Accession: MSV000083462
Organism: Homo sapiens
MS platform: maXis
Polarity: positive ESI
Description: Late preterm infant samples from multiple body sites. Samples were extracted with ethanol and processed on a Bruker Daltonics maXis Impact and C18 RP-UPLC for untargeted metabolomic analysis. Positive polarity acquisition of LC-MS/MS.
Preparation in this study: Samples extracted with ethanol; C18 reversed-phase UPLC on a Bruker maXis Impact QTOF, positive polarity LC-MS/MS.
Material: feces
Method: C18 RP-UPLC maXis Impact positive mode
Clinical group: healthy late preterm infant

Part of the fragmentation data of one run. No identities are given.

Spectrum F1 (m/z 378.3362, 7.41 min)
230.164 5
196.126 6
195.126 39
177.113 13
151.099 18
134.089 5
133.089 63
113.134 6
107.073 16
90.065 7
89.062 100
85.104 43
83.088 7
72.091 5
71.088 24

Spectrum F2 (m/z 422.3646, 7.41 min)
289.167 6
274.183 8
267.179 4
239.154 22
195.126 10
183.215 5
180.993 11
178.118 4
177.116 14
162.981 7
152.997 6
151.099 7
134.089 4
133.088 89
127.152 6
107.072 5
99.120 4
90.062 4
89.062 100
86.108 5
85.103 26
71.089 21

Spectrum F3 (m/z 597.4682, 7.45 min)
597.470 3
415.260 5
384.250 3
371.238 2
362.241 4
327.206 3
318.212 4
315.293 3
283.178 2
271.268 3
227.240 3
221.142 5
183.214 13
178.119 4
177.114 41
141.165 3
134.093 7
133.088 100
131.073 3
127.150 9
117.092 7
113.134 6
111.120 3
107.073 3
99.119 5
97.102 2
90.066 3
89.062 76
87.046 4
85.103 15
71.089 9

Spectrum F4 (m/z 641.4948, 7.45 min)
641.495 3
638.426 2
459.291 6
428.281 3
415.263 2
371.233 2
362.240 3
340.224 4
337.111 6
325.206 6
315.294 5
271.269 6
265.169 3
227.242 4
221.142 8
184.217 2
183.214 12
178.118 6
177.115 42
175.099 3
141.166 3
135.103 2
134.092 7
133.088 100
131.073 4
127.151 6
117.094 7
113.135 6
111.119 3
99.119 5
90.066 3
89.062 56
87.046 6
85.104 12
71.088 5

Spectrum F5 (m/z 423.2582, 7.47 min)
237.057 4
199.003 15
181.996 4
180.993 100
162.982 35
152.997 46
134.987 11

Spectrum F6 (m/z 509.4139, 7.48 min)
507.317 8
465.386 3
441.166 3
367.090 4
341.311 3
328.211 2
327.205 8
315.296 3
297.206 4
296.700 20
296.197 56
283.181 8
274.186 4
271.265 3
239.154 3
221.143 3
205.094 3
184.217 3
183.213 9
180.993 4
178.121 2
177.115 37
141.168 2
134.092 8
133.088 100
127.149 4
117.093 4
113.135 5
111.119 3
107.072 3
99.118 4
90.066 4
89.062 91
87.047 3
85.104 17
71.089 9

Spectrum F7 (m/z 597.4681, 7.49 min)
597.463 2
553.435 2
415.263 5
384.756 6
384.253 17
371.235 3
362.243 2
327.208 3
318.215 3
283.181 2
281.251 2
271.269 3
239.153 3
227.241 3
221.142 8
183.214 16
178.118 4
177.115 42
175.101 4
141.166 2
135.101 2
134.091 6
133.088 100
131.071 3
127.151 6
117.093 7
113.135 6
99.119 4
97.104 2
90.066 2
89.062 68
87.048 5
85.103 15
83.088 2
71.088 7

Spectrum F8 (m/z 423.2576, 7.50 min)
237.056 4
199.003 15
181.996 4
180.993 100
162.982 35
152.997 48
134.986 11
89.062 3

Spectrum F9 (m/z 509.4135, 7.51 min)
509.407 2
507.318 11
465.384 4
341.310 5
327.207 9
318.210 2
296.698 10
296.198 24
283.181 7
274.186 5
239.156 4
227.240 3
221.141 2
195.126 3
183.214 10
178.118 3
177.115 36
151.098 2
134.091 8
133.088 100
127.150 5
117.093 3
113.134 3
111.119 3
107.073 3
99.119 6
97.101 3
90.066 4
89.062 79
87.046 4
85.102 19
83.087 3
71.087 9

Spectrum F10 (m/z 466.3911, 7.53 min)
283.181 8
252.171 10
239.154 7
230.159 3
201.167 4
195.125 4
191.111 6
183.212 6
180.992 26
178.118 4
177.115 24
173.134 2
162.982 4
161.068 4
159.119 5
151.099 4
151.079 3
149.135 3
135.117 4
134.091 5
133.088 82
127.152 3
126.024 6
117.093 4
113.134 3
111.119 3
107.072 4
97.103 3
95.088 3
90.066 6
89.062 100
87.046 6
85.104 31
83.089 5
81.074 3
71.088 14

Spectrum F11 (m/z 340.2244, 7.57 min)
340.225 100
321.125 6
318.711 5
318.212 12
303.121 4
298.276 9
280.269 6
277.101 14
275.193 3
274.185 6
251.084 25
249.119 8
233.073 20
227.106 5
225.068 6
207.058 23
205.093 8
189.047 10
183.081 3
181.043 10
163.078 46
163.030 10
161.065 8
142.164 4
139.056 4
119.001 3
105.036 45

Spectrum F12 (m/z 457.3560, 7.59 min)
457.356 100
455.353 6
454.303 1
439.362 1
438.350 2
437.346 4
399.316 3
283.211 1
274.182 1
257.196 1
247.176 2
234.162 1
233.157 4
231.177 1
230.163 1
229.163 6
215.144 2
208.180 1
207.177 9
190.169 1
189.167 4
163.152 1
133.104 1
109.105 1

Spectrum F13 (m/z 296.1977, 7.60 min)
296.199 100
278.106 4
277.099 37
275.192 7
274.184 5
257.184 4
253.087 5
251.084 44
237.068 5
234.078 5
233.073 29
225.071 18
208.063 4
207.057 49
205.096 19
189.047 18
183.079 33
181.040 19
163.031 38
161.068 29
148.061 9
145.019 15
139.055 8

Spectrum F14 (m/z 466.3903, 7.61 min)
464.292 3
431.321 5
301.293 3
283.180 13
252.171 3
239.155 7
215.180 3
208.068 3
201.169 3
195.124 6
183.213 6
178.118 3
177.115 25
161.135 5
155.109 3
151.099 5
145.103 4
135.120 4
134.093 6
133.088 79
127.151 3
126.024 6
121.103 5
117.093 3
111.121 3
109.104 4
107.073 8
99.120 3
97.104 5
95.088 3
90.066 5
89.062 100
87.046 3
86.105 3
85.103 26
71.088 10

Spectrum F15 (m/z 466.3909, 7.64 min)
464.290 4
431.253 3
385.314 2
339.268 3
296.198 2
283.181 11
239.154 5
215.182 3
201.166 5
195.124 4
191.107 3
189.164 3
185.135 3
183.214 8
178.120 3
177.114 24
163.151 5
161.135 3
151.097 4
149.134 4
147.120 3
145.101 3
134.091 5
133.089 82
126.022 7
119.087 3
111.118 5
107.076 3
99.118 3
95.089 3
90.066 5
89.062 100
87.047 3
85.103 26
81.071 2
71.088 12

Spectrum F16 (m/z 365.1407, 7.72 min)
365.140 100
243.106 6

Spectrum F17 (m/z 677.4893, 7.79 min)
677.490 100
675.463 1
631.395 1
366.146 3
365.141 12
338.111 1
337.110 8
184.077 1
133.088 1

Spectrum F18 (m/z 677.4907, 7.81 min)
677.490 100
675.464 1
675.407 1
366.144 3
365.141 20
338.112 2
337.108 10
184.073 1
133.088 1
89.063 1

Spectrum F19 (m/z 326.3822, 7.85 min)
326.383 100
187.226 2
186.224 22
184.209 3
95.089 1
85.105 1

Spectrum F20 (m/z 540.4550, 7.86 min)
538.392 6
537.384 9
524.437 9
523.428 24
340.326 14
329.308 6
327.205 40
283.266 8
283.176 8
264.268 9
233.173 5
221.141 20
197.229 8
195.127 6
189.116 6
177.115 50
175.096 5
141.166 12
134.091 6
133.087 100
117.093 7
113.134 10
97.103 9
89.062 82
85.103 17
71.090 7

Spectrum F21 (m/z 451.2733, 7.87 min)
451.273 100
449.333 6
435.374 3
435.336 7
425.342 3
395.203 9
383.338 7
367.304 4
239.152 10
233.159 18
229.161 10
215.147 6
205.158 9
195.122 5
191.182 4
191.108 7
177.117 4
159.119 4
151.077 17
133.087 9
121.103 6
107.085 4
97.102 3
95.089 3
89.062 7

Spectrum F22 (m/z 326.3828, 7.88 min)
326.383 100
251.083 1
187.226 4
186.223 18
184.209 2

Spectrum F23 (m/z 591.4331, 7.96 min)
589.436 44
429.378 4
413.374 5
412.371 34
411.367 100
393.357 2

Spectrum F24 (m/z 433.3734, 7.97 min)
431.285 3
430.348 3
416.368 3
415.365 4
413.378 3
312.302 12
311.299 22
295.303 14
205.123 13
192.111 4
191.109 17
190.101 3
189.127 7
187.150 3
187.116 3
177.131 3
177.094 17
175.113 5
165.092 8
163.077 5
161.099 3
159.086 3
152.081 12
151.077 100
149.135 3
147.077 4
135.083 6
123.120 5
121.101 3
119.088 4
109.105 4
105.037 4
95.088 7
89.061 3
83.088 5

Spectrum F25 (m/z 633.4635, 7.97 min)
633.464 100
631.427 8
630.430 2
615.458 2
447.259 2
412.372 1
411.374 2
337.109 2
335.224 2
333.284 5
317.173 1
290.263 2
289.260 3
177.117 1
165.092 2
163.115 1
133.089 3
121.065 2
89.063 3

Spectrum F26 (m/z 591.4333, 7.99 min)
589.436 11
429.377 4
413.373 5
412.371 33
411.367 100

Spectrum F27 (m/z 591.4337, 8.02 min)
589.436 16
429.378 4
413.375 5
412.371 33
411.367 100

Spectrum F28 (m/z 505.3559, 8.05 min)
505.357 100
503.383 7
502.387 17
501.380 1
337.166 2

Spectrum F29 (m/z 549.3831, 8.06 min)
549.383 100
547.414 22
547.373 7
547.305 2
546.412 66
545.405 3
337.108 6
233.081 1

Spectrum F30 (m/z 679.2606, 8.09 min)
677.491 33
367.148 2
366.144 25
365.140 100
338.111 10
337.109 50

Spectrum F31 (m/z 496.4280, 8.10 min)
494.574 14
494.332 62
493.336 100
479.397 14
441.214 41
439.195 10
430.340 17
429.339 20
393.191 9
385.155 9
365.195 20
283.178 16
184.075 21
177.114 22
147.119 8
145.105 9
133.088 52
95.087 11
89.062 25
85.105 10

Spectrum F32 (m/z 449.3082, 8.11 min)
449.307 100
447.315 6
133.087 6
121.102 6
95.088 6
93.071 5
89.062 8

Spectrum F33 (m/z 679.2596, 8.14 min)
677.490 10
677.446 5
514.420 5
366.143 27
365.140 100
338.111 11
337.108 49
184.075 5

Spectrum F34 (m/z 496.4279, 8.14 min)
494.576 32
494.341 69
493.339 92
458.343 22
441.222 71
385.151 28
365.196 42
203.154 24
184.074 62
133.088 47
95.087 41
89.062 100

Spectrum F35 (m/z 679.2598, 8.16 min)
677.486 10
677.430 3
514.413 4
367.146 4
366.143 25
365.141 100
338.112 9
337.108 48
184.077 6

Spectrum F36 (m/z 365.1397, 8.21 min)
365.139 100
243.099 8

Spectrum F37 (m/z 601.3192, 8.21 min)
601.319 100
599.416 2
547.266 1
546.259 4
545.254 16
529.254 1
528.248 4
527.244 15
502.271 1
501.264 4
500.251 2
499.249 9
489.188 1
472.182 2
471.180 10
453.169 1
445.203 2
443.185 3
427.191 1
415.114 1
369.109 1
316.103 4
315.100 40
287.103 1
260.038 1
259.037 14
241.029 1
215.046 1
213.028 1
197.081 1
179.069 10
177.031 2
159.019 1

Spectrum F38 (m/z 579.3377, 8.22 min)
449.197 7
393.137 5
375.125 6
347.130 2
337.073 3
320.065 2
319.062 14
293.119 2
291.067 4
281.009 4
275.071 2
264.002 9
262.998 100
245.990 3
244.987 21
237.054 10
236.005 2
235.003 38
219.007 9
216.992 8
199.002 10
191.012 3
181.995 3
180.991 51
162.981 8
152.996 5

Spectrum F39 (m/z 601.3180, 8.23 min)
601.318 100
546.259 4
545.255 16
529.254 1
528.246 4
527.244 15
502.266 1
501.264 5
500.255 4
499.248 10
489.195 1
472.183 2
471.182 10
445.202 2
444.191 1
443.184 3
427.189 2
425.172 1
397.106 1
371.128 1
369.111 1
333.108 1
317.105 1
316.105 5
315.100 38
287.105 1
260.042 1
259.037 14
241.026 2
215.046 2
213.033 1
197.080 1
180.074 1
179.069 16
177.031 3
159.020 2

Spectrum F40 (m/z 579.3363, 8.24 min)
449.198 7
393.135 6
375.124 5
337.072 3
319.061 16
293.119 3
291.065 4
281.008 4
275.070 3
264.001 8
262.998 100
245.990 3
244.987 18
237.054 9
236.006 3
235.002 33
219.007 8
216.991 6
199.001 8
191.011 3
188.997 2
181.996 3
180.992 49
162.981 9
152.997 6
